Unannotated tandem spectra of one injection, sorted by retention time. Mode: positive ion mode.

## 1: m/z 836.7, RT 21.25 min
{(626.7 349) (650.6 375) (665.7 260) (666.5 729) (672.8 321) (704.5 235) (705.6 687) (706.5 2493) (710.5 6787) (736.0 223) (737.8 513) (741.2 247) (742.5 259) (748.6 2588) (749.5 667) (750.6 10000) (768.2 703) (768.9 687) (778.0 695) (785.0 231) (792.6 6021) (793.7 219) (796.7 376) (802.1 455) (807.6 493) (809.2 412) (813.8 451) (814.8 886) (818.7 910) (821.4 806) (822.3 985) (824.8 416) (828.2 211)}

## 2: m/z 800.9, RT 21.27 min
{(522.6 2306) (523.7 1100) (581.5 2086) (582.7 10000) (583.6 618) (617.6 1310) (626.6 554) (636.7 764) (653.7 547) (664.9 703) (682.7 556) (683.5 703) (684.7 527) (695.6 1069) (696.6 5063) (697.6 4951) (712.7 756) (713.6 660) (724.7 365) (725.7 577) (732.7 1760) (739.9 918) (740.6 5938) (741.6 6865) (742.6 741) (756.6 9375) (757.7 6924) (764.8 394) (769.2 775) (772.5 420) (776.9 468) (778.1 1028) (779.0 1134) (782.6 872) (783.6 2993) (787.6 695)}

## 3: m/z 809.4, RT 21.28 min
{(552.6 260) (623.6 246) (625.7 2379) (663.7 508) (683.7 7358) (699.6 260) (705.7 242) (723.5 10000) (725.7 214) (740.8 469) (749.5 483) (750.8 378) (751.7 515) (758.6 228) (765.5 5181) (773.6 457) (782.5 388) (786.0 669) (790.3 228) (791.0 417) (792.0 297) (794.7 276) (797.6 1503)}

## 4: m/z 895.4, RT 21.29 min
{(633.3 313) (665.7 270) (667.7 509) (675.6 283) (683.6 1442) (687.7 249) (705.5 409) (723.7 329) (725.6 3694) (729.6 217) (733.6 243) (747.6 479) (748.9 228) (749.7 224) (765.5 6846) (794.6 254) (803.5 212) (807.5 4312) (808.5 373) (809.6 1494) (826.8 299) (829.8 338) (831.5 381) (834.7 232) (835.6 522) (836.9 382) (837.8 270) (846.0 450) (851.5 10000) (865.8 1069) (869.0 455) (873.1 919) (875.6 297) (881.0 511) (883.2 303) (885.7 492)}

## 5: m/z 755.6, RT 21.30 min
{(519.7 1194) (537.6 674) (651.7 2739) (669.6 753) (695.5 1781) (711.6 10000) (741.3 269)}

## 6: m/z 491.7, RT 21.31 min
{(146.2 1064) (209.4 1350) (235.1 749) (249.1 641) (260.1 662) (277.0 789) (291.4 781) (317.4 1024) (318.5 835) (319.3 1476) (345.4 865) (351.2 663) (365.1 1512) (375.2 1813) (390.4 912) (391.4 678) (393.4 578) (402.2 1298) (405.7 2026) (413.4 787) (417.5 1277) (423.0 1868) (424.0 687) (428.4 1288) (431.6 2378) (433.4 6040) (434.5 2690) (445.3 1979) (447.7 1450) (455.7 1407) (459.4 759) (461.3 699) (471.9 1614) (473.6 10000) (474.4 2084) (483.3 889)}

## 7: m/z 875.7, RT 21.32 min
{(483.0 233) (534.1 215) (535.5 225) (536.6 413) (537.6 287) (538.5 267) (551.5 1241) (552.5 2427) (553.5 2725) (569.6 4067) (570.5 4878) (571.6 7710) (727.6 797) (767.7 264) (768.4 275) (769.7 2935) (771.5 224) (780.5 222) (785.6 431) (786.7 665) (787.6 3999) (789.1 342) (789.8 466) (807.5 265) (813.0 384) (813.7 4568) (815.4 604) (830.0 204) (831.5 10000) (857.7 8433) (862.0 310) (865.8 341)}

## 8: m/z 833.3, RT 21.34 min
{(621.6 289) (649.7 244) (661.6 231) (663.7 287) (695.0 223) (703.3 468) (707.7 404) (715.3 267) (728.7 804) (729.8 408) (745.5 345) (746.6 314) (747.6 1443) (764.5 531) (770.9 426) (771.8 312) (772.7 281) (773.8 308) (775.0 234) (775.7 327) (784.8 295) (788.0 806) (788.6 10000) (789.6 4268) (791.8 592) (794.4 634) (811.3 341) (813.0 261) (814.7 1422) (815.7 1162) (817.9 421) (819.3 439) (821.2 415)}

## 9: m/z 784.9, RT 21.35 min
{(460.0 332) (495.1 299) (507.6 1107) (532.7 338) (567.5 531) (614.7 352) (620.2 299) (627.7 368) (648.8 430) (658.9 581) (662.0 236) (663.8 1032) (665.3 580) (666.7 1692) (668.1 386) (668.7 1191) (681.7 1357) (683.7 274) (707.6 889) (716.8 1775) (723.5 1256) (724.8 364) (725.7 2996) (726.7 1246) (740.6 554) (741.7 3877) (748.5 560) (756.3 491) (758.6 237) (762.0 1109) (766.7 764) (767.6 2632) (769.7 1879) (773.3 337) (775.2 353) (784.8 10000)}

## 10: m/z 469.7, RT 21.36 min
{(161.3 231) (171.2 395) (220.9 613) (221.7 493) (227.7 303) (241.0 237) (265.1 563) (311.5 211) (321.5 463) (329.5 486) (333.4 374) (343.8 316) (361.4 568) (363.6 381) (367.3 353) (375.4 245) (379.5 1006) (381.3 381) (384.5 792) (391.2 318) (393.2 498) (395.2 427) (397.3 1689) (401.7 1713) (411.5 690) (415.6 1147) (423.5 616) (425.4 594) (433.5 4390) (437.3 247) (440.0 508) (441.5 392) (451.5 10000) (452.5 214) (460.4 654) (469.4 578)}

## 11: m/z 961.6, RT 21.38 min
{(553.7 218) (769.5 241) (811.5 480) (813.6 284) (829.6 518) (835.6 222) (855.6 685) (873.7 530) (875.6 297) (883.4 288) (893.5 347) (899.7 1719) (917.7 1519) (943.5 10000) (961.9 578)}

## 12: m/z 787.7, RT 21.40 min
{(509.6 284) (551.5 2147) (569.6 6885) (665.7 368) (683.7 1992) (701.6 350) (709.6 563) (725.6 5234) (727.6 2053) (743.6 9316) (744.6 404) (754.6 280) (769.5 10000) (774.4 519)}

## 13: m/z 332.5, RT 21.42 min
{(119.0 1020) (212.2 1387) (214.3 352) (240.3 10000)}

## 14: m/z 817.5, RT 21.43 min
{(301.2 630) (305.2 564) (381.3 662) (399.5 393) (417.7 1573) (435.5 3713) (453.5 1129) (493.5 414) (494.4 501) (495.6 671) (634.6 608) (663.6 952) (701.7 533) (705.5 2058) (711.7 555) (713.6 1100) (721.5 493) (729.6 2417) (739.4 381) (740.0 545) (749.4 860) (756.0 645) (757.1 766) (757.7 10000) (758.6 374) (759.8 395) (773.5 4202) (783.0 1077) (785.6 539) (794.5 695) (797.1 365) (799.6 2301) (801.0 619) (803.0 492) (805.8 1555) (808.3 529)}

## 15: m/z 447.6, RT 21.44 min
{(177.2 1150) (198.9 654) (203.2 631) (211.4 869) (213.1 1218) (252.0 660) (264.8 1086) (274.1 657) (298.4 1244) (301.5 791) (311.5 1323) (319.3 2500) (321.2 907) (329.2 576) (330.0 1345) (331.3 992) (343.3 697) (372.2 1434) (373.1 6260) (374.0 2412) (379.1 1519) (385.4 1128) (387.3 643) (389.4 3027) (390.2 1113) (391.8 2001) (401.4 4331) (404.2 1782) (411.3 809) (412.9 761) (416.6 549) (420.0 1523) (429.5 10000) (430.4 1334) (431.2 2715) (447.4 2474)}

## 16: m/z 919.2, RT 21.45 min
{(549.7 487) (665.6 643) (707.7 547) (710.7 730) (747.5 884) (758.7 563) (770.7 1339) (782.7 443) (789.4 2024) (793.6 394) (801.1 439) (830.7 7754) (831.7 3042) (832.5 1633) (833.6 4128) (840.6 508) (850.7 1102) (856.7 497) (858.7 1061) (859.7 1075) (873.3 382) (874.6 10000) (875.7 4490) (876.6 494) (883.9 399) (887.1 467) (888.4 607) (890.5 382) (894.1 511) (896.4 1230) (897.5 505) (900.8 1121) (901.7 1230) (903.4 970) (905.1 1293) (919.0 1219)}

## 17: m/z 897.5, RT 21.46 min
{(533.7 696) (593.6 1431) (627.7 1068) (635.5 941) (643.6 260) (667.8 474) (669.7 1268) (677.4 361) (685.6 4214) (691.4 269) (707.6 1241) (709.5 1401) (727.6 4316) (749.6 899) (751.5 603) (767.5 8555) (771.7 214) (809.5 4448) (811.4 540) (819.0 328) (828.8 646) (837.5 369) (851.6 320) (853.5 10000) (859.0 247) (861.0 262) (867.4 581) (875.8 456) (876.9 317) (879.4 437) (880.8 744) (883.1 329) (883.7 232) (893.4 410) (897.7 223)}

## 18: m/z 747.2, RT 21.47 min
{(404.2 952) (415.5 207) (451.3 521) (493.4 279) (549.4 258) (621.6 2927) (629.4 206) (647.0 365) (661.5 2086) (665.9 396) (667.8 453) (668.7 524) (678.5 373) (679.2 209) (686.7 893) (687.7 295) (688.5 578) (689.7 1121) (703.0 390) (703.8 206) (723.8 423) (724.5 425) (726.9 226) (727.6 1064) (728.6 10000) (729.5 3054) (732.2 851) (733.3 744) (734.7 464) (741.5 344)}

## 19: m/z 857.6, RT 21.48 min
{(301.2 484) (535.6 497) (553.6 851) (637.7 211) (649.6 244) (667.5 231) (709.5 1910) (727.4 260) (753.6 2517) (769.6 4983) (771.6 386) (782.1 232) (797.6 10000) (798.3 234) (813.6 7412) (814.7 338) (824.9 304) (827.3 236) (829.2 231) (834.3 497) (839.8 441)}

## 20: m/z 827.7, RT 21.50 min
{(549.6 159) (609.6 1146) (632.3 65) (663.5 53) (678.8 59) (701.6 75) (702.8 56) (707.7 89) (723.5 206) (741.6 68) (765.7 76) (767.7 282) (768.9 84) (783.6 652) (800.4 82) (804.5 63) (809.7 156) (813.0 92) (813.7 95) (816.0 120) (824.3 195) (827.8 10000)}

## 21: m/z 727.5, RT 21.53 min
{(491.4 1617) (509.5 10000) (590.8 475) (623.8 438) (641.5 627) (655.7 264) (665.8 996) (667.5 686) (683.7 3738) (709.6 1042) (712.7 209) (717.3 286) (727.7 201)}

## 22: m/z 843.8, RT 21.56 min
{(345.2 1223) (415.3 1031) (521.7 2045) (635.9 868) (662.1 1152) (667.6 1169) (671.7 881) (695.6 7578) (711.8 1054) (729.6 815) (742.7 977) (753.4 1256) (754.8 812) (755.9 4985) (758.5 1270) (775.7 1803) (781.6 1143) (783.7 10000) (787.6 980) (796.4 1665) (799.7 9512) (805.5 3398) (809.1 2502) (811.7 899) (814.2 3589) (816.2 2651) (818.4 8140) (820.0 3076) (820.8 2399) (824.0 1157) (825.7 7549) (826.5 5142) (829.6 9854) (832.0 4312) (834.4 1015) (843.9 5225)}

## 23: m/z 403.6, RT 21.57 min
{(133.2 608) (177.0 436) (198.9 1076) (216.9 1791) (219.0 1938) (226.8 1296) (243.0 1697) (250.3 529) (265.1 465) (266.9 4414) (268.7 504) (271.1 402) (275.1 1234) (276.9 1466) (283.5 966) (284.4 4338) (290.3 468) (293.4 1116) (299.2 406) (301.2 473) (310.7 485) (327.3 1123) (334.9 10000) (335.9 631) (340.3 2473) (343.3 2639) (345.3 3711) (347.3 684) (353.3 496) (358.2 1188) (359.6 341) (373.1 340) (375.3 393) (376.3 467) (385.5 3545) (386.3 1058)}

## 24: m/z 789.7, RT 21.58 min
{(667.6 588) (685.6 709) (711.6 518) (727.7 6206) (729.5 1147) (745.6 7593) (771.6 10000)}

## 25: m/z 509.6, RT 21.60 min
{(157.1 555) (195.0 956) (219.4 1016) (261.2 508) (267.2 1173) (325.0 1288) (337.5 700) (352.4 482) (367.3 445) (375.3 486) (377.3 695) (379.4 969) (380.9 2056) (381.7 1302) (382.8 5771) (384.0 1656) (385.3 908) (390.9 1903) (392.8 10000) (393.4 911) (429.3 3435) (431.6 1486) (434.9 1127) (436.0 2247) (441.0 3691) (442.1 3013) (449.5 4685) (451.6 5347) (463.5 1556) (464.5 1337) (471.4 548) (479.6 1022) (488.9 2058) (491.5 3330) (500.3 1489) (509.5 8779)}

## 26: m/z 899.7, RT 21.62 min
{(535.6 489) (577.7 266) (595.7 1321) (691.9 321) (709.7 379) (751.7 2539) (769.8 789) (795.8 1763) (811.7 8789) (813.7 231) (839.7 1274) (855.6 10000) (881.5 487)}

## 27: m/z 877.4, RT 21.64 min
{(287.1 1198) (417.5 1959) (435.8 1663) (441.5 1138) (453.5 2091) (477.5 1794) (495.5 3833) (625.5 931) (735.5 1997) (747.5 2881) (757.5 2137) (772.0 2881) (773.8 1459) (789.8 2715) (799.5 1201) (808.8 1144) (809.6 1217) (812.8 1711) (815.7 3257) (817.7 9087) (819.0 874) (820.0 1598) (833.0 1549) (833.7 1986) (834.7 1195) (838.7 3174) (839.4 2368) (840.5 1698) (843.4 894) (854.7 1820) (855.6 1796) (859.0 1547) (859.7 10000) (860.7 1914) (863.7 1333) (877.8 1503)}

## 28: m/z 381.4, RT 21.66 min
{(133.0 1024) (148.9 614) (171.0 6265) (199.1 1554) (201.5 808) (217.1 804) (220.9 1582) (223.2 454) (225.1 615) (245.3 450) (251.5 2534) (254.7 8296) (261.2 533) (263.1 1324) (265.0 3406) (267.3 804) (275.1 692) (277.2 833) (281.4 645) (287.1 781) (293.0 1295) (297.3 1115) (307.0 1211) (308.8 1500) (309.5 1073) (310.3 751) (312.9 1255) (318.3 2983) (319.3 454) (321.4 1285) (323.3 1733) (343.3 969) (363.4 10000) (364.2 892) (371.4 426) (381.5 808)}

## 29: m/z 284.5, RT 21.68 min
{(84.8 563) (90.8 170) (98.8 327) (116.1 169) (150.0 152) (155.0 221) (165.8 274) (195.0 205) (198.9 152) (201.4 272) (209.1 499) (214.3 761) (223.0 1161) (223.7 256) (240.0 699) (241.3 570) (267.2 1234) (268.1 669) (284.4 10000)}

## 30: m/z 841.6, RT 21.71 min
{(306.5 232) (519.7 501) (537.4 212) (595.5 355) (679.7 263) (693.6 214) (711.7 353) (737.2 720) (737.9 311) (740.3 368) (753.8 960) (755.8 446) (764.5 218) (781.9 828) (783.8 10000) (784.8 208) (797.7 1462) (802.1 440) (810.2 638) (810.9 490) (812.6 336) (818.9 472) (823.7 612) (827.4 250) (828.2 317) (832.0 357) (841.8 3015)}

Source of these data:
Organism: Actaea racemosa
Mass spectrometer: LTQ XL
Run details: material: seed extract
Title: Analysis of botanicals and botanical supplements by LC-MS/MS-based molecular networking: approaches for annotating plant metabolites and authentication
Accession: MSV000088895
